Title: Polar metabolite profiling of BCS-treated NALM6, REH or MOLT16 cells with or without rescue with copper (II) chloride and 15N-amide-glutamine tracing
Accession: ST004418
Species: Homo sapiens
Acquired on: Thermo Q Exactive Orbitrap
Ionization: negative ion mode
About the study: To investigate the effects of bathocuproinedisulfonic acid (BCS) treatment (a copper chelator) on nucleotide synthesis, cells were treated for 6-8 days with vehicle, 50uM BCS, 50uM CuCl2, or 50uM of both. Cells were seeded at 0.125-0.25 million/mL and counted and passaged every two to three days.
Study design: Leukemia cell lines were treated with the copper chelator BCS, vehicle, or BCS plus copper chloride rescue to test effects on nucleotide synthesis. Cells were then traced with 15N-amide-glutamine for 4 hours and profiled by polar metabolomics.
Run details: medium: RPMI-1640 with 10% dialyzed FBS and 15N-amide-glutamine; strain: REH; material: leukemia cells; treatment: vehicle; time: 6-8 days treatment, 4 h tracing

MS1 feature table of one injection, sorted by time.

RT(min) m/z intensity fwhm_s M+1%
7.55 304.036 2.2e6 3 -
7.55 190.095 2.1e6 15 -
7.55 461.075 1.8e6 3 17
7.55 180.068 1.6e6 13 9
7.55 333.019 1.4e6 3 14
7.55 586.993 1.1e6 3 -
7.55 275.014 1.1e6 3 -
7.55 278.013 9.6e5 3 12
7.55 275.998 9.2e5 3 -
7.55 289.030 9.2e5 3 17
7.55 265.057 7.6e5 3 7
7.55 409.044 6.8e5 3 15
7.55 228.997 6.7e5 3 13
7.55 397.041 6.5e5 4 21
7.55 126.907 6.5e5 7 -
7.55 406.044 6.2e5 3 21
7.55 298.003 5.5e5 3 13
7.55 231.052 5.1e5 3 -
7.55 460.079 4.4e5 3 -
7.55 431.095 4.2e5 4 -
7.55 319.988 4.1e5 3 13
7.55 493.065 3.6e5 3 -
7.55 294.994 3.4e5 3 -
7.55 367.007 3.4e5 4 -
7.55 335.063 3.1e5 3 -
7.55 303.037 2.9e5 3 -
7.55 382.966 2.6e5 3 -
7.55 245.040 2.2e5 3 -
7.55 514.030 2.2e5 3 -
7.55 233.048 2.0e5 2 -
7.55 487.096 2.0e5 3 -
7.55 405.048 1.9e5 7 -
7.55 154.982 1.8e5 9 -
7.55 363.997 1.8e5 3 -
7.55 250.066 1.8e5 3 -
7.55 273.062 1.8e5 3 -
7.55 342.095 1.7e5 13 -
7.55 387.821 1.7e5 4 -
7.62 375.075 2.0e6 3 13
7.62 304.036 1.7e6 3 -
7.62 320.044 9.9e5 3 19
7.62 233.031 7.4e5 4 -
7.62 374.078 5.0e5 3 -
7.62 275.042 4.5e5 4 -
7.62 277.038 4.5e5 3 -
7.62 233.048 3.9e5 3 -
7.62 476.086 3.4e5 4 -
7.62 407.064 2.9e5 3 -
7.62 319.047 2.9e5 3 -
7.62 287.059 2.8e5 4 14
7.62 106.997 2.4e5 6 -
7.62 297.047 2.1e5 3 -
7.62 273.073 2.0e5 4 -
7.64 426.938 4.7e5 9 -
7.64 260.994 4.0e5 4 14
7.64 275.980 3.1e5 6 -
7.64 303.975 2.8e5 4 -
7.64 273.977 2.6e5 6 -
7.67 350.976 1.4e6 3 13
7.67 229.987 1.0e6 6 10
7.70 790.939 4.4e5 6 34
7.72 249.062 2.1e6 3 10
7.72 461.075 2.1e6 3 12
7.72 304.037 2.0e6 3 -
7.72 320.044 1.9e6 3 15
7.72 323.063 1.9e6 3 -
7.72 138.004 1.4e6 6 -
7.72 406.044 1.3e6 3 -
7.72 323.044 1.1e6 3 11
7.72 390.050 9.7e5 3 -
7.72 257.031 9.6e5 3 13
7.72 409.044 9.0e5 3 -
7.72 335.017 8.9e5 3 -
7.72 476.086 8.8e5 3 11
7.72 233.048 8.3e5 3 -
7.72 390.037 8.0e5 3 -
7.72 351.012 8.0e5 3 15
7.72 374.079 7.9e5 3 -
7.72 153.021 7.8e5 6 -
7.72 243.052 7.6e5 3 11
7.72 276.988 6.3e5 6 -
7.72 319.048 6.3e5 4 -
7.72 277.038 6.1e5 4 -
7.72 293.052 6.0e5 3 -
7.72 275.042 5.5e5 3 -
7.72 201.042 5.4e5 24 -
7.72 479.086 5.3e5 3 20
7.72 304.049 5.2e5 3 -
7.72 255.234 4.9e5 9 -
7.72 531.117 4.8e5 3 25
7.72 231.052 4.7e5 3 -
7.72 407.065 4.5e5 3 -
7.72 460.079 4.4e5 3 -
7.72 419.066 4.2e5 4 -
7.72 365.995 4.1e5 3 -
7.72 275.998 3.9e5 3 -
7.72 453.090 3.9e5 3 15
7.72 408.048 3.8e5 3 -
7.72 152.037 3.8e5 35 -
7.72 298.003 3.8e5 3 -
7.72 405.048 3.7e5 3 -
7.72 259.047 3.7e5 13 -
7.72 365.036 3.5e5 3 -
7.72 382.966 3.5e5 3 17
7.72 113.026 3.2e5 53 -
7.72 215.021 3.1e5 15 -
7.72 230.068 3.0e5 3 -
7.72 302.052 2.9e5 3 -
7.72 253.003 2.9e5 6 -
7.72 322.059 2.9e5 3 -
7.72 283.265 2.8e5 3 -
7.72 183.031 2.8e5 4 -
7.72 475.090 2.7e5 4 -
7.72 166.056 2.7e5 10 -
7.72 363.038 2.7e5 3 29
7.72 248.078 2.4e5 3 -
7.72 294.994 2.4e5 3 -
7.72 123.017 2.3e5 6 -
7.72 277.057 2.3e5 3 -
7.72 247.047 2.2e5 3 -
7.72 331.049 2.1e5 7 -
7.72 307.068 2.1e5 3 -
7.72 563.108 2.1e5 3 -
7.72 437.075 2.1e5 4 -
7.72 366.987 2.1e5 3 -
7.72 279.054 2.1e5 6 -
7.72 335.063 2.0e5 3 -
7.72 474.087 2.0e5 3 -
7.72 487.096 2.0e5 4 -
7.72 132.032 2.0e5 6 -
7.72 242.177 2.0e5 5 -
7.72 303.052 1.9e5 3 -
7.72 261.043 1.9e5 4 -
7.72 199.037 1.9e5 10 -
7.72 523.076 1.9e5 4 -
7.72 575.107 1.9e5 3 -
7.72 436.046 1.8e5 4 -
7.72 335.044 1.8e5 3 -
7.72 275.022 1.8e5 4 -
7.72 154.949 1.8e5 4 -
7.72 404.046 1.7e5 3 -
7.72 404.064 1.7e5 3 -
7.72 366.971 1.7e5 10 -
7.77 75.009 1.9e6 6 -
7.77 350.976 7.4e5 3 -
7.80 206.032 2.7e6 9 7
7.80 383.048 2.4e6 3 12
7.80 101.025 2.2e6 9 -
7.80 115.005 1.7e6 9 -
7.80 87.009 1.7e6 7 -
7.80 99.009 1.5e6 4 -
7.80 111.011 1.4e6 9 -
7.80 209.031 1.2e6 6 -
7.80 89.025 1.1e6 9 -
7.80 85.030 8.4e5 9 -
7.80 233.031 8.2e5 10 -
7.80 118.016 5.9e5 9 -
7.80 106.042 5.8e5 7 -
7.80 398.058 5.5e5 3 -
7.80 218.032 5.4e5 4 -
7.80 71.014 5.2e5 7 -
7.80 401.058 5.0e5 3 -
7.80 133.016 4.5e5 6 -
7.80 83.014 3.4e5 7 -
7.80 189.005 2.9e5 4 -
7.80 189.023 2.6e5 6 -
7.80 381.032 2.6e5 3 -
7.80 95.981 2.4e5 6 -
7.80 389.054 2.3e5 3 -
7.80 294.084 2.0e5 4 -
7.80 165.021 1.9e5 25 -
7.80 226.998 1.9e5 3 -
7.82 86.025 5.7e5 9 -
7.82 74.025 4.3e5 10 -
7.82 91.030 2.6e5 6 -
7.82 166.016 2.3e5 81 -
7.82 96.970 2.1e5 6 -
7.82 113.001 1.8e5 7 -
7.84 75.009 2.7e6 6 -
7.84 275.014 2.1e6 3 7
7.84 303.975 1.9e6 3 -
7.84 274.001 1.9e6 3 -
7.84 175.026 1.8e6 6 -
7.84 88.004 1.8e6 7 -
7.84 135.032 1.4e6 12 -
7.84 193.009 1.4e6 6 -
7.84 99.009 1.4e6 4 -
7.84 167.006 1.3e6 6 -
7.84 231.983 1.2e6 6 -
7.84 109.042 1.2e6 6 -
7.84 586.994 1.1e6 6 -
7.84 380.986 1.0e6 3 16
7.84 83.025 9.2e5 9 -
7.84 88.988 8.8e5 6 -
7.84 178.993 8.5e5 7 -
7.84 426.938 8.1e5 6 13
7.84 155.002 8.1e5 19 -
7.84 189.053 7.9e5 6 -
7.84 261.981 7.7e5 3 -
7.84 168.985 7.5e5 6 -
7.84 269.040 7.2e5 4 -
7.84 335.017 6.7e5 6 -
7.84 260.994 6.3e5 6 18
7.84 136.053 5.8e5 6 -
7.84 129.032 5.6e5 7 -
7.84 132.058 5.5e5 6 -
7.84 291.084 5.4e5 3 -
7.84 121.054 5.3e5 4 -
7.84 164.990 5.0e5 6 -
7.84 151.982 5.0e5 6 -
7.84 277.944 4.8e5 3 -
7.84 321.001 4.7e5 3 -
7.84 122.038 4.4e5 6 -
7.84 148.053 4.1e5 6 -
7.84 146.047 4.1e5 4 -
7.84 100.041 4.1e5 6 -
7.84 183.001 3.9e5 6 -
7.84 82.041 3.6e5 6 -
7.84 332.063 3.3e5 4 -
7.84 322.004 3.3e5 3 -
7.84 398.957 3.2e5 4 -
7.84 95.025 3.1e5 6 -
7.84 98.743 3.0e5 6 -
7.84 366.987 3.0e5 3 -
7.84 82.030 2.8e5 7 -
7.84 426.071 2.8e5 6 -
7.84 394.759 2.8e5 7 -
7.84 150.003 2.8e5 6 -
7.84 133.054 2.7e5 4 -
7.84 108.005 2.6e5 6 -
7.84 124.053 2.5e5 6 -
7.84 322.059 2.5e5 6 -
7.84 165.068 2.5e5 6 -
7.84 416.948 2.4e5 6 -
7.84 321.985 2.4e5 2 -
7.84 174.042 2.4e5 6 -
7.84 87.020 2.3e5 6 -
7.84 174.014 2.2e5 7 -
7.84 367.007 2.2e5 6 -
7.84 273.074 2.2e5 4 -
7.84 134.038 2.1e5 7 -
7.84 116.037 2.1e5 9 -
7.84 120.058 2.1e5 7 -
7.84 333.020 1.9e5 4 -
7.84 395.169 1.8e5 3 -
7.84 228.997 1.8e5 3 -
7.84 301.068 1.8e5 3 -
7.84 287.059 1.7e5 6 -
7.84 395.178 1.7e5 7 -
7.86 304.037 5.2e5 6 -
7.86 375.075 4.5e5 6 -
7.87 305.033 2.0e6 6 -
7.87 138.004 1.1e6 19 -
7.87 320.044 5.8e5 6 -
7.89 587.997 2.6e5 8 -
7.89 276.988 7.6e5 3 -
7.89 255.234 5.7e5 5 -
7.89 625.950 1.9e5 13 21
7.92 229.978 1.2e6 4 -
7.92 154.982 3.5e5 6 -
7.92 185.988 2.7e5 18 -
7.94 305.033 2.7e6 3 -
7.94 390.050 2.0e6 3 -
7.94 323.063 1.9e6 3 12
7.94 249.062 1.7e6 3 -
7.94 409.044 1.5e6 3 13
7.94 406.044 1.5e6 3 13
7.94 403.061 1.2e6 6 -
7.94 257.031 9.7e5 3 11
7.94 276.988 7.8e5 3 -
7.94 461.075 7.5e5 3 -
7.94 382.064 7.4e5 7 -
7.94 390.038 7.3e5 3 -
7.94 304.037 7.2e5 3 -
7.94 243.052 7.1e5 3 -
7.94 304.049 6.5e5 3 -
7.94 323.044 6.5e5 3 -
7.94 389.054 6.3e5 6 -
7.94 331.049 6.3e5 3 -
7.94 192.053 5.3e5 22 -
7.94 305.052 5.0e5 12 -
7.94 505.066 5.0e5 3 -
7.94 405.060 4.7e5 3 19
7.94 351.012 4.6e5 3 -
7.94 504.083 4.6e5 6 16
7.94 249.043 4.4e5 3 -
7.94 398.058 4.1e5 7 -
7.94 382.966 3.8e5 3 -
7.94 231.052 3.6e5 3 -
7.94 394.944 3.6e5 9 -
7.94 424.055 3.5e5 3 46
7.94 234.063 3.4e5 12 -
7.94 294.994 3.3e5 3 -
7.94 419.066 3.3e5 9 -
7.94 431.095 3.2e5 3 28
7.94 364.053 3.2e5 7 -
7.94 427.055 2.8e5 6 -
7.94 479.086 2.8e5 3 -
7.94 422.004 2.7e5 3 12
7.94 229.036 2.5e5 3 -
7.94 275.042 2.4e5 3 -
7.94 409.026 2.4e5 6 13
7.94 217.036 2.4e5 15 -
7.94 357.095 2.4e5 6 -
7.94 291.009 2.3e5 6 -
7.94 377.073 2.2e5 7 -
7.94 365.036 2.0e5 10 -
7.94 460.093 1.9e5 6 -
7.94 248.078 1.9e5 18 -
7.94 403.033 1.9e5 9 -
7.94 265.057 1.9e5 17 -
7.94 303.052 1.8e5 16 -
7.94 298.003 1.8e5 12 -
7.94 325.999 1.8e5 18 -
7.94 366.971 1.7e5 18 -
7.94 373.023 1.7e5 3 -
7.94 372.972 1.7e5 7 -
7.94 304.068 1.6e5 3 -
7.97 350.976 1.3e6 3 -
7.97 229.987 1.0e6 3 -
7.97 381.079 6.5e5 10 31
7.97 228.014 3.6e5 3 -
7.97 151.998 3.2e5 10 -
7.97 273.977 2.7e5 3 -
7.99 362.055 2.5e6 9 12
7.99 378.049 2.4e6 9 12
7.99 433.080 1.2e6 9 11
7.99 477.070 9.6e5 9 20
7.99 201.042 9.3e5 13 -
7.99 408.060 8.3e5 3 -
7.99 346.079 7.7e5 9 -
7.99 377.053 6.9e5 9 -
7.99 276.041 6.6e5 9 12
7.99 262.057 5.8e5 7 -
7.99 293.052 5.8e5 9 15
7.99 361.058 5.3e5 9 -
7.99 153.021 5.3e5 15 -
7.99 233.048 5.3e5 3 -
7.99 336.075 5.0e5 9 16
7.99 249.043 4.8e5 3 -
7.99 405.048 4.8e5 3 -
7.99 465.070 4.6e5 10 -
7.99 303.037 4.4e5 9 -
7.99 259.047 4.4e5 11 -
7.99 523.076 3.6e5 11 -
7.99 455.041 3.4e5 9 -
7.99 404.065 3.2e5 3 -
7.99 364.070 3.0e5 3 27
7.99 432.083 2.9e5 3 -
7.99 350.054 2.8e5 6 -
7.99 166.056 2.6e5 18 -
7.99 449.075 2.6e5 13 -
7.99 125.026 2.5e5 16 -
7.99 495.081 2.5e5 10 -
7.99 318.065 2.4e5 4 -
7.99 347.044 2.4e5 12 -
7.99 245.031 2.1e5 4 -
7.99 328.069 1.9e5 10 -
7.99 376.033 1.9e5 9 -
7.99 263.067 1.8e5 11 -
7.99 215.021 1.8e5 12 -
7.99 431.078 1.7e5 10 -
7.99 421.044 1.7e5 11 -
7.99 335.078 1.7e5 11 -
7.99 361.023 1.7e5 3 -
8.02 87.009 2.2e6 6 -
8.02 101.025 2.2e6 7 -
8.02 209.031 2.0e6 7 -
8.02 133.016 1.9e6 6 -
8.02 111.011 1.7e6 7 -
8.02 383.048 1.7e6 7 -
8.02 99.009 1.6e6 7 -
8.02 115.005 1.3e6 6 -
8.02 162.042 9.9e5 9 -
8.02 85.030 9.1e5 7 -
8.02 218.032 8.2e5 6 -
8.02 119.037 7.8e5 7 -
8.02 117.021 7.1e5 9 -
8.02 118.016 7.0e5 9 -
8.02 71.014 6.5e5 6 -
8.02 172.027 6.4e5 15 -
8.02 161.011 5.5e5 7 -
8.02 401.058 5.1e5 9 18
8.02 189.005 5.1e5 7 -
8.02 128.001 4.3e5 4 -
8.02 110.026 4.2e5 15 -
8.02 159.031 4.0e5 7 -
8.02 151.998 3.0e5 4 -
8.02 381.033 2.3e5 4 -
8.02 202.037 2.3e5 15 -
8.02 400.074 1.7e5 11 -
8.04 270.008 2.0e5 12 -
8.07 380.065 1.0e6 6 11
8.07 320.063 8.2e5 4 16
8.07 327.048 8.2e5 9 -
8.07 255.234 7.0e5 4 16
8.07 123.058 5.1e5 10 -
8.07 276.988 5.1e5 4 -
8.07 212.076 4.9e5 19 -
8.07 308.982 4.8e5 4 -
